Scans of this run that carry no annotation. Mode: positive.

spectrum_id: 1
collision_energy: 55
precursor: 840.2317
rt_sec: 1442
idx,Peak m/z,I(rel)
1,165.835,905
2,224.270,760
3,374.694,999
4,549.917,886
//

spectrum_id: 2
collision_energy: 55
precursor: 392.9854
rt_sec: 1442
idx,Peak m/z,I(rel)
1,71.415,901
2,71.851,891
3,82.629,838
4,107.384,897
5,117.632,999
6,118.435,941
7,122.514,864
8,126.799,923
9,272.297,986
10,365.380,985
//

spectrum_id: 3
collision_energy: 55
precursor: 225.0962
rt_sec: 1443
idx,Peak m/z,I(rel)
1,54.492,801
2,55.935,982
3,84.148,928
4,90.635,894
5,94.227,860
6,139.063,999
//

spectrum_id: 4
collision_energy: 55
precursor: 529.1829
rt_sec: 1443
idx,Peak m/z,I(rel)
1,110.028,821
2,168.096,799
3,187.068,731
4,204.198,759
5,262.822,999
//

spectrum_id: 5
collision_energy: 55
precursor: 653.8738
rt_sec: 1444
idx,Peak m/z,I(rel)
1,50.096,629
2,51.161,667
3,65.379,802
4,70.611,710
5,81.224,999
6,124.317,911
7,138.358,802
8,141.958,850
9,590.111,845
//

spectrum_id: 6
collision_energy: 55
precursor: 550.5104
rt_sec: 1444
idx,Peak m/z,I(rel)
1,54.708,833
2,59.640,705
3,63.429,788
4,108.949,774
5,160.803,795
6,249.417,999
7,335.114,927
//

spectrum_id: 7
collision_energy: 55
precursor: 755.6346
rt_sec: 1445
idx,Peak m/z,I(rel)
1,311.932,999
2,321.032,815
3,518.458,938
4,630.251,854
5,738.592,964
//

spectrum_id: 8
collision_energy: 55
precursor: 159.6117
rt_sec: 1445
idx,Peak m/z,I(rel)
1,77.815,978
2,111.335,999
//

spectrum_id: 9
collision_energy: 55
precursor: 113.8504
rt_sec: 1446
idx,Peak m/z,I(rel)
1,53.633,806
2,57.160,761
3,75.149,999
4,85.528,790
//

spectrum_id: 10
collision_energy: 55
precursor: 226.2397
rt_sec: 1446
idx,Peak m/z,I(rel)
1,50.278,725
2,50.917,819
3,51.639,745
4,60.491,813
5,66.464,999
6,68.360,830
7,72.381,916
8,83.041,934
9,115.541,842
10,137.660,870
//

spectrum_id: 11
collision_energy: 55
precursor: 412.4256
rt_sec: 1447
idx,Peak m/z,I(rel)
1,51.963,710
2,57.984,627
3,66.974,721
4,153.945,751
5,187.222,819
6,391.839,999
//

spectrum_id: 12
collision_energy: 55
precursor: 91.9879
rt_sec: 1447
idx,Peak m/z,I(rel)
1,84.192,999
//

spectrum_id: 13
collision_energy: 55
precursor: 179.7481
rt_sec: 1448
idx,Peak m/z,I(rel)
1,50.724,756
2,54.359,801
3,55.084,811
4,58.792,782
5,68.349,815
6,69.613,874
7,77.373,921
8,89.141,999
9,111.627,882
10,138.653,849
//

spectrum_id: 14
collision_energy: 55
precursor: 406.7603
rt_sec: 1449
idx,Peak m/z,I(rel)
1,50.879,868
2,67.960,986
3,71.283,814
4,73.289,711
5,117.494,907
6,250.914,999
//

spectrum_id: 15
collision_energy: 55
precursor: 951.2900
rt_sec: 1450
idx,Peak m/z,I(rel)
1,69.000,720
2,72.102,596
3,153.836,797
4,587.064,837
5,942.058,999
//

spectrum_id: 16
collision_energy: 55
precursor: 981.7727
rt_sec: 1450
idx,Peak m/z,I(rel)
1,166.936,818
2,422.355,956
3,569.340,920
4,699.120,905
5,844.136,947
6,864.930,999
7,895.243,899
//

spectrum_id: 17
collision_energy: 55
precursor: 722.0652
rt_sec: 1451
idx,Peak m/z,I(rel)
1,281.093,966
2,300.778,935
3,335.411,932
4,569.416,999
//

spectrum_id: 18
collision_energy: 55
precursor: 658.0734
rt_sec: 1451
idx,Peak m/z,I(rel)
1,54.019,764
2,62.167,617
3,62.691,667
4,79.289,999
5,92.581,791
6,99.512,756
7,121.363,685
8,154.141,739
9,327.857,751
//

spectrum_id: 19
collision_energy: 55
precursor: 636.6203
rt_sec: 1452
idx,Peak m/z,I(rel)
1,154.824,947
2,198.931,930
3,241.285,884
4,244.147,999
//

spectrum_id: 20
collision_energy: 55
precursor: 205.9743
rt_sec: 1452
idx,Peak m/z,I(rel)
1,70.595,854
2,81.972,999
3,89.802,855
4,127.043,796
//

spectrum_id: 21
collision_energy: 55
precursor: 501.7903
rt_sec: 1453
idx,Peak m/z,I(rel)
1,102.094,842
2,110.079,891
3,125.942,953
4,192.923,999
//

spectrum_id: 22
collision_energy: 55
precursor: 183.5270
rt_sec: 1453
idx,Peak m/z,I(rel)
1,50.421,747
2,50.877,728
3,62.475,802
4,130.858,955
5,164.507,999
//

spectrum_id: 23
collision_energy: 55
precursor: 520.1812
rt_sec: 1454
idx,Peak m/z,I(rel)
1,50.820,782
2,54.427,746
3,64.165,985
4,100.849,947
5,117.813,965
6,121.614,902
7,137.083,897
8,142.923,999
9,143.520,955
10,161.493,881
11,506.237,977
//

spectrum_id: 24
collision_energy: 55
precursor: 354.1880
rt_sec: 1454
idx,Peak m/z,I(rel)
1,58.984,694
2,64.006,638
3,70.006,700
4,343.072,999
5,348.964,771
//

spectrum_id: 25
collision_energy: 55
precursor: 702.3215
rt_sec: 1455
idx,Peak m/z,I(rel)
1,76.976,831
2,147.823,848
3,230.021,799
4,256.225,800
5,295.847,789
6,346.349,827
7,521.774,999
//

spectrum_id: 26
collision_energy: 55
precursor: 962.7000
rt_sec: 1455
idx,Peak m/z,I(rel)
1,82.920,888
2,91.038,934
3,107.851,740
4,252.741,999
//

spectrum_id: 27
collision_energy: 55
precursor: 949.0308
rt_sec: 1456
idx,Peak m/z,I(rel)
1,81.962,751
2,115.115,764
3,135.947,843
4,217.113,808
5,265.085,903
6,606.773,999
//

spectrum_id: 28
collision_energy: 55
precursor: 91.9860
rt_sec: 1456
idx,Peak m/z,I(rel)
1,51.837,999
2,80.604,981
//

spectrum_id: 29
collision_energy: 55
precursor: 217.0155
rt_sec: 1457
idx,Peak m/z,I(rel)
1,50.459,858
2,55.002,889
3,59.625,946
4,61.308,923
5,68.843,919
6,72.827,925
7,174.672,999
//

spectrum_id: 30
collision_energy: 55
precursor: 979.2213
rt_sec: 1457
idx,Peak m/z,I(rel)
1,78.042,759
2,90.951,799
3,129.025,848
4,271.175,865
5,285.911,854
6,302.910,943
7,365.381,976
8,472.911,982
9,721.194,999
//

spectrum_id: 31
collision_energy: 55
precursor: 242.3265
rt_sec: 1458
idx,Peak m/z,I(rel)
1,54.091,712
2,58.564,744
3,62.662,771
4,67.736,837
5,68.385,744
6,68.589,907
7,77.663,719
8,90.507,739
9,91.444,733
10,103.771,748
11,106.875,842
12,110.269,904
13,116.373,999
14,121.304,920
15,125.070,878
16,157.242,839
17,178.310,899
//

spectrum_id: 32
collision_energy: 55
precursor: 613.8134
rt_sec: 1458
idx,Peak m/z,I(rel)
1,54.329,658
2,95.610,772
3,137.282,826
4,321.462,941
5,331.740,879
6,534.560,999
7,578.194,848
//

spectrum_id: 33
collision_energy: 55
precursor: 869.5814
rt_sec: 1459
idx,Peak m/z,I(rel)
1,153.031,917
2,270.311,921
3,568.347,972
4,604.005,999
//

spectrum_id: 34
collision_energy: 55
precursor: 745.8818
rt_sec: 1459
idx,Peak m/z,I(rel)
1,53.083,702
2,53.568,737
3,57.529,787
4,58.395,789
5,74.528,868
6,115.268,907
7,146.448,825
8,494.246,999
9,718.212,830
//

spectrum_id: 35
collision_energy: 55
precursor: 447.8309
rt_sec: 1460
idx,Peak m/z,I(rel)
1,83.043,826
2,281.201,846
3,311.079,999
4,416.224,919
//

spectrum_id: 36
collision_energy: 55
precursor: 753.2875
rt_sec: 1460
idx,Peak m/z,I(rel)
1,167.177,683
2,178.894,733
3,439.982,879
4,528.255,817
5,556.781,889
6,606.881,999
//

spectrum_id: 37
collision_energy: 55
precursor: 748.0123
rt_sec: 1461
idx,Peak m/z,I(rel)
1,66.404,696
2,71.729,674
3,124.592,697
4,150.248,999
5,164.669,726
6,508.918,701
7,515.729,758
8,553.341,890
//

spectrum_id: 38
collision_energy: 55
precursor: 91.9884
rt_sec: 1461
idx,Peak m/z,I(rel)
1,53.016,795
2,53.511,941
3,59.669,852
4,62.107,999
5,65.158,869
6,65.196,964
//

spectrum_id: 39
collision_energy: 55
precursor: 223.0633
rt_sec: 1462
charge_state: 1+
idx,Peak m/z,I(rel)
1,58.161,778
2,86.735,801
3,87.913,868
4,90.487,902
5,107.215,757
6,107.718,879
7,120.340,999
//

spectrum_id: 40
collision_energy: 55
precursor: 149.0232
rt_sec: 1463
idx,Peak m/z,I(rel)
1,57.836,752
2,58.845,870
3,66.226,842
4,75.887,999
5,78.755,811
6,123.472,885
7,130.946,837
//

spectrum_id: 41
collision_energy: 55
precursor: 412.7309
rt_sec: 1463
idx,Peak m/z,I(rel)
1,68.809,790
2,78.331,796
3,302.631,999
//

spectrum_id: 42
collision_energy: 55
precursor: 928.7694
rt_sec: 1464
idx,Peak m/z,I(rel)
1,80.890,747
2,231.910,870
3,881.078,952
4,899.899,999
//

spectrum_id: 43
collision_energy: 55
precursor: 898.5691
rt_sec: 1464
idx,Peak m/z,I(rel)
1,64.083,627
2,138.892,811
3,270.095,839
4,363.242,807
5,520.803,918
6,646.123,999
//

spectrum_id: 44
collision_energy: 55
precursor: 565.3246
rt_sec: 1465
idx,Peak m/z,I(rel)
1,50.980,645
2,58.050,697
3,65.164,778
4,78.385,712
5,108.836,795
6,115.170,794
7,338.885,979
8,362.613,999
//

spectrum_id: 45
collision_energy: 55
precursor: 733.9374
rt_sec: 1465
idx,Peak m/z,I(rel)
1,71.006,643
2,105.920,697
3,192.133,814
4,730.230,999
//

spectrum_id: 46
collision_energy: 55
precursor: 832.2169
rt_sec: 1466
idx,Peak m/z,I(rel)
1,250.921,754
2,440.683,725
3,514.750,647
4,678.625,999
//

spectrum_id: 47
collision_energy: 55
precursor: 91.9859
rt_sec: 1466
idx,Peak m/z,I(rel)
1,78.556,999
2,83.703,806
//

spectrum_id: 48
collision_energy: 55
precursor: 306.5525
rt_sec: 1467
idx,Peak m/z,I(rel)
1,51.723,785
2,57.649,729
3,63.617,711
4,70.323,797
5,98.833,988
6,99.526,935
7,100.334,905
8,137.236,781
9,140.310,863
10,145.851,819
11,209.501,996
12,297.131,999
13,302.742,911
//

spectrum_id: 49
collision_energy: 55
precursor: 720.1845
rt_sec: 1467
idx,Peak m/z,I(rel)
1,50.552,705
2,54.164,632
3,70.190,697
4,79.872,882
5,82.302,740
6,97.559,705
7,119.657,718
8,483.053,913
9,585.189,999
//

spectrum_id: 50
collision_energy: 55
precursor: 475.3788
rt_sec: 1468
idx,Peak m/z,I(rel)
1,73.946,830
2,78.882,895
3,146.035,866
4,354.876,843
5,421.912,891
6,435.797,999
//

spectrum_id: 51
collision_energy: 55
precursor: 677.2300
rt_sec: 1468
idx,Peak m/z,I(rel)
1,119.971,763
2,165.970,661
3,178.909,845
4,208.033,988
5,429.173,794
6,497.405,999
7,518.717,886
//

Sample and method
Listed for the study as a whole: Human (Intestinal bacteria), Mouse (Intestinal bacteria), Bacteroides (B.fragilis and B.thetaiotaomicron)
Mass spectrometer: Thermo Q-Exactive HF
Time: 24 h
Method: Fmoc-derivatization-LC-HRMS
Material: culture medium supernatant
Treatment: 13C-labelled inulin tracer
Data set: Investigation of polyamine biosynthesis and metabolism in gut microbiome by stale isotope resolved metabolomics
